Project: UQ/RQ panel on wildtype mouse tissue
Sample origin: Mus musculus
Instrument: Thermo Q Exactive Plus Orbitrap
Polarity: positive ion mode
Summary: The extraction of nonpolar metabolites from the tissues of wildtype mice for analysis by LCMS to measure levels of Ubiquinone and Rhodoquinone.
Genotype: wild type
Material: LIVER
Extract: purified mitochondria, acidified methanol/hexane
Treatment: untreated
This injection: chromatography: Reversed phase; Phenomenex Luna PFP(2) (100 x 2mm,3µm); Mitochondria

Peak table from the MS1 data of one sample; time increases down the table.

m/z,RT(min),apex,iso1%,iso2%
812.498,0.06,1.6e4,-,-
752.536,0.11,1.5e4,-,-
836.531,0.20,1.7e4,-,-
812.499,0.20,1.7e4,-,-
812.500,0.30,1.5e4,-,-
812.520,0.32,1.5e4,-,-
888.571,0.34,1.6e4,-,-
812.498,0.37,1.7e4,-,-
722.504,0.37,1.7e4,-,-
788.642,0.39,1.7e4,-,-
788.619,0.40,1.6e4,-,-
621.397,0.45,1.5e4,-,-
873.716,0.45,1.5e4,-,-
905.595,0.47,3.5e4,39,-
732.553,0.47,1.8e4,34,-
688.525,0.47,1.6e4,-,-
887.567,0.47,5.0e4,50,-
788.637,0.47,3.4e4,-,-
643.406,0.47,1.7e4,67,-
751.546,0.47,3.3e4,-,-
902.755,0.47,2.7e4,55,-
709.518,0.47,2.5e4,45,-
813.511,0.47,2.3e4,-,-
886.761,0.47,1.7e4,57,-
610.625,0.47,1.6e4,39,-
731.555,0.47,1.6e4,-,-
718.536,0.48,5.3e4,32,-
812.497,0.48,4.8e4,-,-
634.454,0.48,3.6e4,50,-
752.546,0.48,3.5e4,37,-
813.518,0.48,2.8e4,-,-
834.606,0.48,2.7e4,49,-
784.594,0.48,2.4e4,-,-
817.459,0.48,2.2e4,-,-
782.574,0.48,2.2e4,57,-
720.554,0.48,1.9e4,41,-
748.531,0.48,1.8e4,77,-
779.547,0.48,1.7e4,-,-
626.523,0.48,1.7e4,-,-
753.561,0.48,1.6e4,-,-
702.535,0.48,1.5e4,-,-
814.532,0.48,5.2e4,52,22
651.535,0.48,5.1e4,46,14
620.440,0.48,4.8e4,-,-
872.718,0.48,4.2e4,55,-
678.480,0.48,3.3e4,38,-
780.559,0.48,3.2e4,47,-
954.786,0.48,3.1e4,65,-
900.743,0.48,3.0e4,64,-
722.505,0.48,2.9e4,45,-
787.605,0.48,2.9e4,-,-
709.524,0.48,2.6e4,-,-
665.459,0.48,2.6e4,-,-
840.551,0.48,2.6e4,64,-
725.534,0.48,2.4e4,-,-
600.472,0.48,2.0e4,-,-
616.465,0.48,1.7e4,-,-
614.484,0.48,1.6e4,47,-
846.608,0.48,1.6e4,-,-
628.540,0.48,5.5e4,29,-
730.544,0.48,4.7e4,51,-
776.564,0.48,2.4e4,-,-
672.525,0.48,2.0e4,41,-
726.545,0.48,2.0e4,-,-
642.514,0.48,1.8e4,34,-
796.555,0.48,1.6e4,-,-
818.586,0.48,3.1e4,59,-
652.413,0.48,2.9e4,32,-
696.435,0.48,2.5e4,36,-
644.499,0.48,2.4e4,-,-
745.552,0.48,1.6e4,-,-
681.491,0.48,1.5e4,-,-
608.386,0.49,3.9e4,35,-
756.551,0.49,1.8e4,-,-
909.544,0.49,1.9e4,-,-
837.544,0.49,1.6e4,-,-
611.065,0.50,2.9e4,-,-
845.133,0.51,3.8e4,-,-
807.167,0.51,2.7e4,-,-
698.314,0.51,4.5e4,34,20
752.236,0.51,4.3e4,-,-
958.392,0.51,4.4e4,36,29
742.275,0.51,4.4e4,32,18
607.242,0.51,4.0e4,76,-
980.627,0.51,3.8e4,58,-
726.291,0.51,3.3e4,69,-
737.558,0.51,3.2e4,-,-
745.266,0.51,2.4e4,59,-
782.266,0.51,2.4e4,-,-
763.263,0.51,1.7e4,-,-
723.290,0.51,1.5e4,-,-
964.393,0.52,5.5e4,73,-
618.237,0.52,5.1e4,59,-
853.327,0.52,4.8e4,62,-
856.342,0.52,3.8e4,93,-
737.013,0.52,3.2e4,-,-
608.234,0.52,3.2e4,45,-
834.365,0.52,3.1e4,69,-
834.851,0.52,3.0e4,-,-
737.504,0.52,2.9e4,-,-
748.276,0.52,2.6e4,59,-
715.564,0.52,1.9e4,-,-
867.328,0.52,1.9e4,55,-
778.231,0.52,1.6e4,-,-
737.067,0.52,2.5e4,-,-
784.582,0.52,2.0e4,-,-
789.204,0.52,1.9e4,-,-
873.711,0.52,1.8e4,-,-
859.117,0.52,4.3e4,37,72
787.597,0.52,2.3e4,-,-
821.150,0.52,1.7e4,-,-
832.235,0.52,1.5e4,-,-
789.214,0.52,2.0e4,80,-
845.129,0.53,5.0e4,34,46
829.170,0.53,4.0e4,52,47
881.095,0.53,2.2e4,-,-
849.161,0.53,4.7e4,34,64
865.122,0.53,2.7e4,-,-
678.980,0.53,2.1e4,36,-
867.130,0.53,2.0e4,55,46
903.078,0.53,1.9e4,-,-
611.065,0.53,4.0e4,25,70
873.146,0.53,3.0e4,-,-
718.537,0.53,3.0e4,-,-
680.979,0.53,2.5e4,35,-
875.142,0.53,1.5e4,-,-
803.231,0.53,5.2e4,35,25
855.170,0.53,1.6e4,-,-
834.241,0.61,1.6e4,-,-
812.520,0.63,1.5e4,-,-
730.543,0.63,2.4e4,-,-
765.526,0.64,3.8e4,-,-
778.546,0.64,1.5e4,-,-
678.479,0.64,2.0e4,43,-
750.541,0.65,2.8e4,-,-
741.528,0.66,3.0e4,-,-
643.284,0.66,2.1e4,37,-
787.604,0.66,1.8e4,-,-
603.293,0.66,3.9e4,36,-
625.519,0.66,1.5e4,-,-
872.722,0.66,1.8e4,-,-
724.529,0.66,1.6e4,-,-
638.331,0.67,3.9e4,28,-
788.634,0.67,2.2e4,-,-
616.464,0.67,1.8e4,-,-
780.557,0.67,1.5e4,50,-
754.539,0.67,4.1e4,-,-
758.571,0.68,2.2e4,-,-
755.544,0.68,1.9e4,-,-
623.315,0.68,1.8e4,37,-
812.499,0.70,1.7e4,-,-
601.336,0.72,2.0e4,29,-
887.567,0.72,4.4e4,-,-
834.605,0.72,1.5e4,-,-
759.223,0.73,2.5e4,-,-
905.595,0.74,4.1e4,-,-
909.543,0.76,2.4e4,-,-
610.184,0.77,2.3e4,-,-
722.504,0.79,1.7e4,-,-
812.521,0.83,1.7e4,-,-
780.557,0.85,1.6e4,-,-
840.567,0.86,2.0e4,-,-
629.546,0.87,1.7e4,-,-
909.544,0.88,2.2e4,-,-
796.565,0.89,5.1e4,51,-
789.471,0.89,2.1e4,-,-
787.612,0.90,1.5e4,-,-
834.610,0.91,1.7e4,-,-
601.337,0.91,2.2e4,-,-
730.545,0.92,2.4e4,-,-
752.548,0.94,2.3e4,42,-
665.465,0.94,5.1e4,24,-
834.605,0.94,1.6e4,-,-
776.570,0.98,2.2e4,47,-
787.600,0.98,1.7e4,-,-
652.537,0.98,2.2e4,-,-
834.243,0.99,1.6e4,-,-
732.548,1.00,3.2e4,-,-
734.569,1.00,1.6e4,-,-
688.521,1.03,4.1e4,35,-
722.505,1.03,2.2e4,50,-
806.542,1.05,1.5e4,-,-
909.541,1.06,2.1e4,-,-
651.534,1.07,4.2e4,-,-
834.611,1.08,1.7e4,-,-
634.455,1.09,2.7e4,-,-
600.468,1.09,5.2e4,39,-
815.540,1.10,3.1e4,-,-
702.538,1.14,2.2e4,50,-
752.543,1.16,1.6e4,52,-
658.511,1.17,3.7e4,47,-
755.542,1.22,1.8e4,-,-
634.452,1.22,1.6e4,-,-
888.571,1.23,2.6e4,-,-
752.551,1.23,1.7e4,-,-
752.538,1.26,1.8e4,-,-
601.521,1.26,1.5e4,-,-
819.578,1.26,2.9e4,-,-
711.506,1.26,1.8e4,66,-
837.539,1.27,1.6e4,-,-
